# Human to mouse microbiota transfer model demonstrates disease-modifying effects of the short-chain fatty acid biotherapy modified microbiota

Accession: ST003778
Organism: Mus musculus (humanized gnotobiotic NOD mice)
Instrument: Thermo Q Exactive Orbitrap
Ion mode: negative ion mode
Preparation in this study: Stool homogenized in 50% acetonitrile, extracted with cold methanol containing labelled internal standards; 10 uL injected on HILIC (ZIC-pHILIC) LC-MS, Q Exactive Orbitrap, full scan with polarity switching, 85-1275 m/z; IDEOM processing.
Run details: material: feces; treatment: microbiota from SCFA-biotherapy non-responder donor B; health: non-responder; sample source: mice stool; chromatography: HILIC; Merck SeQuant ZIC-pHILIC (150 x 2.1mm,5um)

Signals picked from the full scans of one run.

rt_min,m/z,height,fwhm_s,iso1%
6.56,349.139,3.6e5,7,-
6.56,540.256,3.2e5,8,-
6.56,637.308,3.0e5,7,-
6.56,359.207,2.9e5,11,-
6.56,367.150,2.7e5,7,-
6.57,237.040,1.7e6,14,10
6.57,378.119,9.4e5,16,18
6.57,389.192,6.9e5,7,18
6.57,131.071,5.3e5,7,-
6.57,277.122,4.7e5,15,-
6.57,316.187,3.7e5,7,-
6.57,173.045,3.1e5,92,-
6.57,164.035,2.9e5,10,-
6.59,215.140,4.4e5,14,-
6.59,241.119,3.0e5,16,-
6.62,243.616,5.9e5,28,-
6.66,315.124,1.5e6,71,-
6.66,282.061,3.8e5,70,-
6.68,304.133,4.7e5,21,-
6.70,291.049,5.9e5,85,19
6.71,353.049,4.9e5,34,-
6.71,271.071,2.5e5,24,-
6.77,243.124,2.6e5,39,-
6.80,347.136,5.3e5,31,-
6.82,117.056,4.2e5,87,-
6.82,108.996,3.9e5,77,-
6.86,156.066,4.1e5,99,-
6.96,166.957,2.4e5,95,-
6.97,94.980,1.3e6,23,-
7.06,217.119,2.6e5,84,-
7.09,122.967,3.3e5,87,-
7.11,94.980,1.3e6,8,-
7.11,524.299,3.1e5,36,-
7.14,87.045,7.1e5,41,-
7.16,106.041,1.6e6,4,-
7.19,143.108,6.2e5,38,-
7.19,283.638,3.9e5,21,-
7.20,496.268,2.9e5,25,-
7.22,184.968,3.3e5,81,-
7.25,283.141,2.1e6,23,-
7.25,106.041,1.8e6,4,-
7.25,107.036,3.5e5,14,-
7.26,94.980,1.4e6,7,-
7.26,188.939,3.2e5,52,-
7.28,291.138,3.6e5,17,-
7.34,135.971,1.4e6,20,-
7.39,150.989,3.5e5,61,-
7.40,482.252,6.2e5,24,-
7.40,155.108,6.0e5,16,-
7.46,293.176,2.4e6,47,-
7.46,221.154,3.4e5,42,-
7.48,489.302,3.0e5,11,-
7.49,485.326,7.0e5,28,-
7.49,297.126,3.2e5,7,-
7.49,109.041,3.2e5,5,-
7.49,145.051,2.8e5,26,-
7.51,487.306,1.4e6,15,-
7.51,211.134,2.6e5,6,-
7.52,227.201,1.5e6,43,-
7.52,330.113,8.8e5,6,-
7.52,294.179,5.2e5,37,-
7.52,261.127,4.6e5,5,-
7.52,292.997,4.4e5,6,-
7.52,301.144,2.8e5,6,-
7.54,324.133,2.4e6,15,41
7.54,316.135,1.2e6,9,-
7.54,259.163,6.8e5,5,-
7.54,649.345,6.5e5,12,-
7.54,941.512,5.5e5,5,-
7.54,425.250,4.4e5,12,-
7.55,116.934,1.4e6,10,-
7.55,268.643,6.5e5,5,-
7.55,275.632,6.2e5,9,-
7.55,272.093,5.7e5,4,-
7.55,152.071,5.1e5,5,-
7.57,304.116,2.0e6,11,-
7.57,499.306,1.6e6,7,-
7.57,295.155,1.2e6,4,-
7.57,267.635,7.3e5,5,-
7.57,377.197,7.1e5,4,-
7.57,259.046,6.8e5,5,-
7.58,276.138,2.2e6,10,-
7.58,621.267,1.7e6,8,-
7.58,154.087,1.3e6,6,-
7.58,123.902,1.3e6,6,-
7.58,488.346,1.2e6,9,-
7.58,471.241,1.1e6,4,-
7.58,527.344,7.6e5,5,-
7.58,331.082,6.5e5,4,-
7.58,170.976,5.3e5,7,-
7.60,502.324,2.2e6,9,-
7.60,503.337,2.1e6,12,33
7.60,289.128,1.9e6,12,-
7.60,317.139,1.9e6,6,-
7.60,511.160,1.6e6,9,-
7.60,611.256,1.5e6,5,-
7.60,303.087,1.1e6,7,-
7.60,365.233,1.0e6,5,-
7.61,306.098,2.0e6,9,-
7.61,371.097,1.6e6,10,-
7.61,327.101,1.3e6,3,-
7.61,351.108,1.3e6,4,-
7.63,241.099,2.4e6,6,-
7.63,352.104,2.3e6,10,-
7.63,376.103,2.2e6,8,-
7.63,541.172,2.2e6,11,-
7.63,309.098,1.9e6,7,-
7.63,292.083,1.9e6,9,-
7.63,235.028,1.7e6,12,-
7.63,227.140,1.6e6,12,-
7.63,211.081,1.4e6,7,-
7.63,339.072,1.3e6,10,-
7.63,357.081,1.3e6,8,-
7.63,363.178,1.2e6,5,-
7.63,293.067,1.2e6,10,-
7.63,318.066,1.2e6,9,-
7.63,351.072,1.2e6,6,-
7.64,234.077,2.5e6,7,-
7.64,296.113,2.5e6,7,-
7.64,379.102,2.4e6,5,-
7.64,278.103,2.3e6,6,-
7.64,367.103,2.3e6,8,-
7.64,581.278,2.3e6,10,-
7.64,139.040,2.2e6,8,-
7.64,150.989,2.2e6,5,-
7.64,336.109,2.1e6,7,-
7.64,235.061,2.1e6,7,-
7.64,421.259,2.0e6,8,-
7.64,394.114,1.9e6,8,-
7.64,283.082,1.8e6,9,-
7.64,343.177,1.8e6,6,-
7.64,385.113,1.7e6,8,-
7.64,255.087,1.7e6,8,-
7.64,349.093,1.7e6,6,-
7.64,285.098,1.6e6,5,-
7.64,397.113,1.6e6,10,-
7.64,237.077,1.6e6,6,-
7.64,233.093,1.5e6,8,-
7.64,167.035,1.5e6,9,-
7.64,267.134,1.5e6,9,-
7.64,235.082,1.5e6,8,-
7.64,299.127,1.3e6,9,-
7.64,137.024,1.2e6,14,-
7.64,327.071,1.0e6,9,-
7.64,360.108,1.0e6,24,-
7.66,342.265,2.5e6,7,-
7.66,152.083,2.4e6,4,-
7.66,354.119,2.4e6,5,-
7.66,653.338,2.3e6,5,-
7.66,367.212,2.3e6,7,-
7.66,154.062,2.3e6,6,-
7.66,124.040,2.3e6,8,-
7.66,433.237,2.3e6,4,-
7.66,222.077,2.3e6,8,-
7.66,340.140,2.2e6,5,-
7.66,338.124,2.2e6,7,-
7.66,350.124,2.1e6,7,-
7.66,377.087,2.1e6,10,-
7.66,513.176,2.1e6,9,-
7.66,247.082,2.1e6,8,-
7.66,279.135,2.1e6,8,-
7.66,366.119,2.1e6,6,-
7.66,208.061,2.1e6,7,-
7.66,353.172,2.0e6,5,-
7.66,280.083,2.0e6,8,-
7.66,244.083,2.0e6,9,-
7.66,265.144,2.0e6,6,-
7.66,489.238,2.0e6,10,-
7.66,115.040,2.0e6,7,-
7.66,297.098,1.9e6,6,-
7.66,284.113,1.9e6,5,-
7.66,297.146,1.9e6,8,-
7.66,310.129,1.9e6,5,-
7.66,383.097,1.9e6,5,-
7.66,329.233,1.9e6,7,-
7.66,339.156,1.9e6,9,-
7.66,361.093,1.8e6,7,-
7.66,275.104,1.8e6,8,-
7.66,314.124,1.8e6,6,-
7.66,207.086,1.8e6,9,-
7.66,301.093,1.8e6,9,-
7.66,206.079,1.8e6,7,-
7.66,236.092,1.8e6,6,-
7.66,212.093,1.7e6,6,-
7.66,410.145,1.7e6,6,-
7.66,319.129,1.7e6,5,-
7.66,322.093,1.7e6,8,-
7.66,247.119,1.7e6,10,-
7.66,259.130,1.7e6,5,-
7.66,120.012,1.7e6,5,-
7.66,365.087,1.7e6,10,-
7.66,300.109,1.7e6,8,-
7.66,258.098,1.6e6,5,-
7.66,280.059,1.6e6,7,-
7.66,393.166,1.6e6,7,-
7.66,351.180,1.6e6,5,-
7.66,389.163,1.6e6,7,-
7.66,153.056,1.6e6,7,-
7.66,246.099,1.6e6,5,-
7.66,170.082,1.6e6,6,-
7.66,228.051,1.6e6,5,-
7.66,357.214,1.6e6,7,-
7.66,273.099,1.5e6,6,-
7.66,262.073,1.5e6,10,-
7.66,389.052,1.5e6,6,-
7.66,261.088,1.5e6,6,-
7.66,266.103,1.4e6,7,-
7.66,144.067,1.4e6,13,-
7.66,344.135,1.4e6,6,-
7.66,330.065,1.3e6,5,-
7.66,168.067,1.3e6,6,-
7.66,141.056,1.3e6,7,-
7.66,318.097,1.3e6,6,-
7.66,214.108,1.3e6,12,-
7.66,278.067,1.3e6,8,-
7.66,367.249,1.3e6,10,-
7.66,351.157,1.3e6,7,-
7.66,417.082,1.2e6,7,-
7.66,216.078,1.2e6,7,-
7.66,320.114,1.2e6,9,-
7.66,350.172,1.2e6,8,-
7.66,167.072,1.2e6,8,-
7.66,373.113,1.2e6,7,-
7.66,203.092,1.2e6,6,-
7.66,449.109,1.1e6,9,-
7.66,349.201,1.1e6,6,-
7.66,94.030,1.1e6,6,-
7.66,170.046,1.1e6,6,-
7.66,231.087,1.1e6,6,-
7.66,265.072,1.1e6,13,-
7.66,274.130,1.0e6,10,-
7.67,432.242,2.4e6,5,-
7.67,128.035,2.4e6,8,-
7.67,169.051,2.3e6,9,-
7.67,213.077,2.3e6,9,-
7.67,188.035,2.3e6,6,-
7.67,308.076,2.2e6,7,-
7.67,320.135,2.1e6,6,-
7.67,250.108,2.1e6,6,-
7.67,141.019,2.1e6,8,-
7.67,365.135,2.0e6,6,-
7.67,337.140,2.0e6,7,-
7.67,475.129,2.0e6,5,-
7.67,176.038,2.0e6,6,-
7.67,380.182,1.9e6,5,-
7.67,159.030,1.9e6,6,-
7.67,284.078,1.9e6,7,-
7.67,482.287,1.9e6,5,-
7.67,272.161,1.9e6,6,-
7.67,209.082,1.9e6,8,-
7.67,442.197,1.9e6,5,-
7.67,261.113,1.9e6,5,-
7.67,183.066,1.9e6,8,-
7.67,273.135,1.8e6,7,-
7.67,266.067,1.8e6,8,-
7.67,182.046,1.7e6,6,-
7.67,145.051,1.7e6,11,-
7.67,280.119,1.7e6,8,-
7.67,200.093,1.7e6,8,-
7.67,289.166,1.6e6,14,-
7.67,245.139,1.6e6,7,-
7.67,175.061,1.6e6,8,-
7.67,197.093,1.6e6,5,-
7.67,123.045,1.6e6,10,-
7.67,183.030,1.6e6,11,-
7.67,230.103,1.6e6,9,-
7.67,251.113,1.6e6,9,-
7.67,361.161,1.6e6,5,-
7.67,194.046,1.5e6,6,-
7.67,126.056,1.5e6,7,-
7.67,276.087,1.5e6,6,-
7.67,609.145,1.4e6,18,-
7.67,283.046,1.4e6,7,-
7.67,161.082,1.4e6,9,-
7.67,221.012,1.4e6,6,-
7.67,195.033,1.4e6,10,-
7.67,421.160,1.4e6,8,-
7.67,317.087,1.1e6,6,-
7.67,322.618,1.0e6,7,-
7.67,351.217,1.0e6,8,-
7.69,220.062,2.4e6,7,-
7.69,238.072,2.3e6,8,-
7.69,303.072,2.1e6,10,-
7.69,289.039,2.1e6,8,-
7.69,161.046,2.0e6,7,-
7.69,246.077,2.0e6,7,-
7.69,368.134,1.8e6,8,-
7.69,275.078,1.7e6,25,-
7.69,155.035,1.5e6,8,-
7.69,297.061,1.3e6,10,-
7.69,309.062,1.3e6,9,-
7.69,380.099,1.3e6,7,-
7.69,147.066,1.2e6,14,-
7.69,309.146,9.5e5,15,-
7.70,349.023,2.5e6,10,-
7.70,179.002,2.3e6,8,-
7.70,183.077,1.7e6,6,-
7.70,217.036,1.2e6,7,-
7.72,221.093,7.8e5,3,-
7.73,138.056,2.3e6,14,-
7.73,549.237,1.2e6,7,-
7.73,166.014,6.7e5,7,-
7.75,739.495,4.0e5,12,-
7.76,277.071,1.7e6,15,-
7.76,241.217,6.3e5,39,-
7.76,232.138,6.2e5,8,-
7.78,190.018,1.2e6,12,-
7.78,281.126,9.4e5,31,-
7.78,459.129,5.6e5,14,-
7.78,296.077,3.8e5,16,-
7.78,356.134,3.2e5,5,-
7.78,140.035,3.0e5,9,-
7.79,249.088,1.6e6,11,-
7.79,389.125,6.8e5,10,-
7.79,134.061,5.0e5,5,-
7.79,361.112,3.5e5,8,-
7.79,356.098,3.4e5,10,-
7.79,229.091,3.3e5,6,-
7.81,239.103,5.6e5,14,-
7.81,245.058,5.3e5,8,-
7.81,364.103,5.3e5,16,-
7.81,217.601,5.0e5,13,-
7.81,218.067,4.4e5,16,-
7.81,200.532,3.6e5,11,-
7.81,373.131,3.4e5,5,-
7.82,222.088,1.9e6,13,-
7.82,363.145,6.2e5,15,-
7.84,256.094,1.7e6,15,-
7.84,491.125,1.6e6,12,26
7.84,315.108,7.5e5,19,-
7.84,283.264,7.5e5,54,-
7.84,282.252,5.3e5,107,-
7.84,321.028,4.6e5,17,-
7.84,301.107,3.6e5,15,-
7.84,267.099,3.2e5,6,-
7.84,411.092,3.2e5,7,-
7.84,353.135,3.0e5,21,-
7.84,443.117,2.5e5,8,-
7.85,251.103,1.7e6,24,-
7.85,164.072,5.7e5,15,-
7.85,203.036,4.7e5,8,-
7.85,228.034,4.1e5,19,-
7.85,374.137,3.6e5,10,-
7.85,284.162,3.1e5,6,-
7.87,240.060,1.3e6,16,-
7.87,153.030,4.1e5,12,-
7.87,207.066,3.9e5,28,-
7.87,435.177,3.7e5,10,-
7.87,335.078,3.0e5,14,-
7.87,221.067,2.5e5,5,-
7.89,137.036,6.0e5,13,-
7.89,189.056,4.2e5,15,-
7.89,207.077,3.4e5,9,-
7.89,430.135,3.3e5,12,-
7.89,324.080,2.8e5,13,-
7.90,119.050,1.6e6,12,-
7.90,218.013,7.5e5,10,-
7.90,289.071,6.9e5,15,-
7.90,554.140,5.6e5,24,-
7.90,357.166,4.4e5,18,-
7.90,182.082,4.1e5,22,-
7.90,233.045,3.6e5,11,-
7.90,727.374,2.6e5,10,-
7.92,358.198,5.5e5,23,-
7.92,359.146,3.9e5,20,-
7.92,292.118,3.6e5,7,-
7.92,392.099,3.3e5,25,-
7.92,194.046,3.1e5,8,-
7.92,453.101,2.9e5,15,-
7.92,257.114,2.8e5,11,-
7.93,274.093,1.0e6,23,-
7.93,280.236,8.0e5,163,-
7.93,267.146,6.7e5,26,-
7.93,256.236,5.3e5,91,-
7.93,286.129,5.1e5,29,-
7.93,307.103,4.5e5,13,-
7.93,165.070,4.0e5,5,-
7.93,332.062,3.7e5,13,-
7.93,433.161,3.7e5,33,-
7.93,305.043,3.4e5,10,-
7.93,240.098,2.3e5,10,-
7.95,253.108,8.5e5,12,-
7.95,139.004,7.5e5,38,-
7.95,269.098,4.7e5,5,-
7.95,254.115,4.5e5,40,-
7.95,219.088,3.7e5,16,-
7.95,219.175,3.5e5,14,-
7.95,118.041,3.4e5,5,-
7.95,233.032,2.6e5,5,-
7.96,181.018,2.0e6,13,-
7.96,188.093,1.7e6,34,-
7.96,318.109,1.3e6,15,-
7.96,169.098,4.4e5,28,-
7.96,363.121,3.7e5,9,-
7.96,273.038,3.6e5,9,-
7.96,291.049,3.6e5,14,-
7.98,288.156,1.5e6,41,-
7.98,332.122,1.2e6,16,-
7.98,188.035,3.9e5,12,-
7.98,349.003,3.8e5,23,-
